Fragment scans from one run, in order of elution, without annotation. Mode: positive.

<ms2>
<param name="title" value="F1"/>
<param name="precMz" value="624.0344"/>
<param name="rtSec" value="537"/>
<productMz>622.029 540.004 477.989 558.014 475.990 393.970 413.974 455.985 624.032 415.970 541.009 331.953</productMz>
<rel_int>100 15 7 4 4 3 3 3 3 3 2 2</rel_int>
</ms2>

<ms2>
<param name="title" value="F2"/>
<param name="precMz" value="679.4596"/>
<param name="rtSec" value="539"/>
<productMz>679.461 622.027 568.473 339.966 188.102 520.726 164.093 459.679 582.711 290.106 423.409 175.083 239.984 110.073 149.114 489.531 143.119 166.064 337.079 104.106 323.840 449.416 243.810 655.207 664.855 140.029 478.324 504.264</productMz>
<rel_int>100 31 17 15 15 13 12 12 12 12 12 12 12 12 12 12 12 12 12 11 11 11 11 11 11 11 11 11</rel_int>
</ms2>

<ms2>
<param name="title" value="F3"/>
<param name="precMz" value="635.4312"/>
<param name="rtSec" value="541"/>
<productMz>635.435 129.100 133.090 231.008 496.274 452.416 488.488 210.124 155.095 542.971 168.102 335.125 326.672 184.074 490.959 130.093 507.451 102.088 282.148 464.269 240.098 462.196 526.661 205.103 261.085 534.196 152.057 266.980</productMz>
<rel_int>100 15 13 11 11 11 11 11 10 10 10 10 10 10 10 9 9 9 9 9 9 9 9 9 9 9 9 9</rel_int>
</ms2>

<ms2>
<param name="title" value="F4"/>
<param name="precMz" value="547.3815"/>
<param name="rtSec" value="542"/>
<productMz>547.380 184.073 460.217 339.288 361.200 459.221 179.972 177.119 274.173 182.040 384.083 348.997 297.102 475.247 124.998 143.008 225.109 347.093 356.819 138.032 161.969 415.964 251.085 462.496 247.954 463.243 496.709 251.044</productMz>
<rel_int>100 92 21 21 17 17 16 14 14 14 13 12 12 12 11 11 11 11 11 11 11 11 11 11 11 11 11 10</rel_int>
</ms2>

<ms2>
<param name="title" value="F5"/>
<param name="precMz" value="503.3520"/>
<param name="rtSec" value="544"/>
<productMz>503.350 181.025 339.288 124.995 173.019 426.695 475.294 365.312 210.977 404.989 326.898 155.006 274.166 397.054 319.076 147.113 362.862 290.035 415.234 451.024 204.024 335.321 379.141 57.960 222.908 185.078 496.464 120.967</productMz>
<rel_int>100 15 13 12 12 12 11 10 10 10 10 9 9 9 9 9 9 8 8 8 8 8 8 8 8 8 8 8</rel_int>
</ms2>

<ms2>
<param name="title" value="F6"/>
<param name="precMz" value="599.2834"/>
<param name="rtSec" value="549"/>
<productMz>313.152 314.156 341.301 104.108 184.073 339.278 300.143 315.170 299.143 102.074 235.785 583.667 252.130 254.986 570.325 492.685 98.987 210.121 541.118 578.328 266.256 427.016 168.104 193.116 257.087 441.987 450.720 155.001</productMz>
<rel_int>100 26 22 15 10 10 8 8 8 8 7 7 7 7 7 7 6 6 6 6 6 6 6 6 6 6 6 6</rel_int>
</ms2>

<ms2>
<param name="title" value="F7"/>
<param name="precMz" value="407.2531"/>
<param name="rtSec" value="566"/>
<productMz>169.026 113.000 213.952 170.031 135.116 274.936 267.091 341.234 167.955 172.967 183.954 72.953 332.043 403.229 109.099 118.917 303.807 181.007 183.056 240.947 114.963 329.050 151.008 163.014 62.921 168.965 175.142 240.836</productMz>
<rel_int>100 70 16 14 13 12 11 11 10 10 10 10 9 9 9 9 9 9 9 9 9 9 9 9 9 8 8 8</rel_int>
</ms2>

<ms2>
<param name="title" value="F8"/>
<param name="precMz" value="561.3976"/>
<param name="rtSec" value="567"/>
<productMz>561.396 330.293 109.108 481.786 235.849 303.141 445.224 197.977 137.053 441.201 189.047 273.135 344.099 216.249 333.288 372.106 515.237 290.734 421.482 218.100 250.014 313.192 139.054 225.091 371.086 476.519 196.083 238.965</productMz>
<rel_int>100 10 10 10 10 9 9 9 8 8 8 8 8 8 8 8 8 8 8 8 8 8 7 7 7 7 7 7</rel_int>
</ms2>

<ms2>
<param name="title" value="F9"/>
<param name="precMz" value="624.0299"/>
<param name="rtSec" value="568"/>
<productMz>622.029 540.005 477.986 558.015 455.987 475.992 624.034 393.971 541.006 415.971 331.952 413.979 289.942</productMz>
<rel_int>100 13 5 5 4 3 3 3 3 3 3 2 2</rel_int>
</ms2>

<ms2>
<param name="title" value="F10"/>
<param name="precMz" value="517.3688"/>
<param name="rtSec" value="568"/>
<productMz>517.369 184.073 104.109 304.118 196.097 459.248 146.979 431.176 443.168 231.075 121.044 174.068 105.067 342.024 402.829 292.900 421.920 258.961 242.901 485.292 313.118 395.371 184.946 361.390 420.988 361.984 247.090 389.752</productMz>
<rel_int>100 21 13 10 9 9 8 8 8 8 8 8 8 8 7 7 7 7 7 7 7 7 6 6 6 6 6 6</rel_int>
</ms2>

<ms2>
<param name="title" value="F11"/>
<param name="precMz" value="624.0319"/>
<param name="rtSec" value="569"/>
<productMz>622.029 540.005 477.988 558.016 475.992 624.031 455.987 393.970 415.971</productMz>
<rel_int>100 14 6 5 4 3 3 3 2</rel_int>
</ms2>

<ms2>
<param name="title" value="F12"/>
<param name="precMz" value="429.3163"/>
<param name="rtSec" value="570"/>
<productMz>429.314 169.029 427.357 426.357 315.276 225.091 261.134 128.152 112.999 255.065 347.000 213.978 338.204 411.730 129.080 240.256 268.117 314.271 72.891 316.317 234.876 202.036 313.216 327.713 344.240 410.193 223.976 239.076</productMz>
<rel_int>100 13 8 7 6 6 5 5 5 5 5 5 5 5 5 5 5 5 5 5 4 4 4 4 4 4 4 4</rel_int>
</ms2>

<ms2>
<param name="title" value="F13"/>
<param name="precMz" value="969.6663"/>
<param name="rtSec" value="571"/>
<productMz>969.662 120.081 173.089 607.357 493.246 488.788 964.157 590.849 959.738 592.800 176.138 377.222 155.044 242.153 644.048 861.451 259.108 800.083 366.085 601.672 800.967 638.972 670.881 871.116 520.268 132.080 189.085 395.149</productMz>
<rel_int>100 15 14 14 13 13 12 12 11 11 11 11 11 11 11 11 11 11 10 10 10 10 10 10 10 10 10 10</rel_int>
</ms2>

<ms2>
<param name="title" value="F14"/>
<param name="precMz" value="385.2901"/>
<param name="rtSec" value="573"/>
<productMz>385.290 295.193 324.331 293.005 377.961 168.975 136.930 206.848 254.944 263.991 184.073 201.078 291.943 272.117 281.000 283.136 313.939 227.057 121.016 139.886 233.125 261.948 281.935 299.700 311.946 217.968 373.967 133.108</productMz>
<rel_int>100 18 17 15 15 15 14 14 14 14 13 13 13 13 13 13 12 12 12 12 12 12 12 12 12 12 12 11</rel_int>
</ms2>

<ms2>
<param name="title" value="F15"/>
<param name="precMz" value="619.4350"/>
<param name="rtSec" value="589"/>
<productMz>540.005 477.989 558.014 475.994 455.988 393.969 619.438 413.976 351.961 415.971 289.943 331.954 541.003 373.970 290.926 352.945 333.944 559.016 269.937 311.945 208.962 416.959 457.979 204.973 391.978 394.976 292.926 478.984</productMz>
<rel_int>100 36 29 24 23 23 22 15 12 12 11 11 9 6 6 6 5 5 5 5 5 5 5 4 4 4 4 4</rel_int>
</ms2>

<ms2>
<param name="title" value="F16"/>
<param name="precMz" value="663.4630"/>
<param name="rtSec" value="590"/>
<productMz>663.463 622.027 177.114 240.108 462.530 593.658 429.446 415.960 155.014 166.100 462.877 162.037 110.067 307.142 188.096 292.978 507.267 573.848 165.124 263.050 257.138 433.916 235.788 269.167 468.718 530.614 656.782 185.162</productMz>
<rel_int>100 86 12 9 9 9 8 8 8 8 8 8 7 7 7 7 7 7 7 7 7 7 7 7 7 7 7 6</rel_int>
</ms2>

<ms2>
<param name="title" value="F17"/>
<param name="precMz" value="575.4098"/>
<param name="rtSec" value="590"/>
<productMz>575.412 317.124 469.248 307.976 480.817 450.843 133.085 326.960 211.088 145.023 176.984 419.214 453.284 231.948 210.955 354.870 361.011 362.845 352.176 559.404 336.821 338.200 375.747 182.994 185.084 228.995 376.998 380.837</productMz>
<rel_int>100 9 9 8 8 8 8 8 7 7 7 7 7 7 7 7 7 7 6 6 6 6 6 6 6 6 6 6</rel_int>
</ms2>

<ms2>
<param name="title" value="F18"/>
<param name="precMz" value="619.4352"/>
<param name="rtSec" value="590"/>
<productMz>540.005 477.988 558.018 475.993 619.437 455.985 393.970 331.952 415.972 269.935 413.977 351.958 541.004 353.957 289.942 457.979 290.929 478.980 309.956 329.955 333.948 395.966 274.929 349.962 373.958 125.990 411.984 617.183</productMz>
<rel_int>100 39 28 25 21 21 19 14 14 12 11 11 11 9 8 8 7 6 6 6 6 5 5 5 5 5 5 5</rel_int>
</ms2>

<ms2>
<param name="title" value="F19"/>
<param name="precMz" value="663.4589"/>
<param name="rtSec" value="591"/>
<productMz>663.463 622.028 448.307 184.068 581.179 458.194 661.155 144.088 407.753 336.226 213.056 183.059 652.017 111.068 161.048 161.136 558.002 129.105 236.131 325.070 410.216 166.087 177.026 245.061 518.594 472.211 124.076 421.247</productMz>
<rel_int>100 96 9 9 8 8 8 8 8 8 8 7 7 7 7 7 7 7 7 7 7 7 7 7 7 7 6 6</rel_int>
</ms2>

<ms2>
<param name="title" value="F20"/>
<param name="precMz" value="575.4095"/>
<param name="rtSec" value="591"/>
<productMz>575.410 184.077 206.007 340.289 104.113 441.218 166.090 515.232 375.057 233.034 572.052 202.053 321.202 346.085 410.914 490.025 506.210 397.201 133.085 421.719 114.916 184.954 487.236 325.192 225.008 351.403 355.207 474.271</productMz>
<rel_int>100 9 7 7 6 6 6 6 6 6 6 6 6 6 6 6 6 5 5 5 5 5 5 5 5 5 5 5</rel_int>
</ms2>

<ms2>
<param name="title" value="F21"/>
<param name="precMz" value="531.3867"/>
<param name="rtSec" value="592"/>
<productMz>531.386 321.206 350.187 475.224 337.099 489.233 146.089 292.154 232.114 443.826 448.256 197.885 243.004 210.970 302.092 366.869 166.971 72.977 230.945 271.885 224.984 275.826 517.779 95.094 155.006 432.206 324.937 341.208</productMz>
<rel_int>100 13 8 8 7 7 7 7 7 7 6 6 6 6 6 6 6 6 6 6 6 6 6 5 5 5 5 5</rel_int>
</ms2>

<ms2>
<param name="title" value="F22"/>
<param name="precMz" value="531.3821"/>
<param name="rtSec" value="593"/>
<productMz>531.383 150.947 457.205 415.188 489.235 340.770 440.508 475.208 136.085 232.864 243.025 153.050 226.120 385.989 391.234 513.287 105.112 210.958 356.304 172.928 296.946 369.826 218.865 262.970 397.197 207.848 223.045 201.886</productMz>
<rel_int>100 13 9 9 7 5 5 5 5 5 5 5 5 5 5 5 5 5 5 5 5 5 5 5 5 5 5 5</rel_int>
</ms2>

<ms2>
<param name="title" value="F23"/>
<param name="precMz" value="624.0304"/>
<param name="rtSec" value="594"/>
<productMz>622.029 540.004 477.987 558.015 475.992 393.969 455.986 415.973 331.953 624.036 541.007 413.976</productMz>
<rel_int>100 16 6 6 4 4 4 3 3 3 2 2</rel_int>
</ms2>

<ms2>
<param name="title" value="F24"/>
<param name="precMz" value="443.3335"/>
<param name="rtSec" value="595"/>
<productMz>443.332 313.277 357.236 158.925 254.148 95.990 413.966 328.174 373.998 131.865 315.146 431.466 437.252 117.953 187.033 115.960 161.875 314.963 351.180 441.222 312.038 382.011 190.918 328.091 329.787 359.089 421.814 261.135</productMz>
<rel_int>100 14 8 7 7 7 7 7 6 6 6 6 6 6 6 6 6 6 6 6 6 6 6 6 6 6 6 6</rel_int>
</ms2>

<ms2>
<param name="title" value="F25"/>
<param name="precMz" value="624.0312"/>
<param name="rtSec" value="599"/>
<productMz>622.029 540.004 477.988 558.015 393.969 475.994 624.032 455.988 331.952</productMz>
<rel_int>100 13 5 5 4 3 3 3 2</rel_int>
</ms2>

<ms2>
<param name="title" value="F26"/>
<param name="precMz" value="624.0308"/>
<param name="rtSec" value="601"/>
<productMz>622.029 540.004 558.015 477.988 393.970 455.987 475.993 331.952 624.034 415.971 413.978</productMz>
<rel_int>100 16 6 5 4 4 3 3 3 2 2</rel_int>
</ms2>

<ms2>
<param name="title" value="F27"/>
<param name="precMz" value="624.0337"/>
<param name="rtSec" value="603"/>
<productMz>622.029 540.005 558.014 477.988 475.993 393.970 455.988 624.031 415.971 331.952</productMz>
<rel_int>100 15 6 5 4 4 3 3 2 2</rel_int>
</ms2>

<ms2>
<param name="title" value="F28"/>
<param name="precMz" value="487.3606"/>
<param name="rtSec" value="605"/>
<productMz>487.357 150.940 445.285 224.982 334.867 335.318 244.940 236.070 378.836 287.948 317.064 419.190 434.215 311.367 419.801 152.057 405.691 431.809 202.908 317.167 435.095 211.019 248.899 316.299 118.923 217.891 288.093 298.843</productMz>
<rel_int>100 16 13 12 11 9 9 9 8 8 8 8 8 8 8 8 8 8 7 7 7 7 7 7 7 7 7 7</rel_int>
</ms2>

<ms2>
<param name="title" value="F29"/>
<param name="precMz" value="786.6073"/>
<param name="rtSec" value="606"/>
<productMz>184.074 716.963 215.112 185.077 593.358 626.258 279.923 660.389 786.602 285.128 538.146 367.201 399.987 469.227 556.964 141.065 186.076 499.058 772.987 249.741 232.117 275.232 359.957 536.042 205.057 226.129 315.161 408.699</productMz>
<rel_int>100 22 20 19 19 18 17 16 16 15 15 15 15 14 14 14 14 14 14 13 13 13 13 13 13 13 13 13</rel_int>
</ms2>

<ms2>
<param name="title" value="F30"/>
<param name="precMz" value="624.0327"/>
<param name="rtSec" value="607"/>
<productMz>622.028 540.005 477.988 558.017 475.992 393.969 624.031 455.987 415.972</productMz>
<rel_int>100 13 6 5 3 3 3 3 2</rel_int>
</ms2>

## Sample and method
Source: Homo sapiens
Mass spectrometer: maXis
Run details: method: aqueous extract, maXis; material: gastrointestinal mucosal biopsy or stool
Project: Human dataset
Tags: Human, Gastrointestinal tract
MassIVE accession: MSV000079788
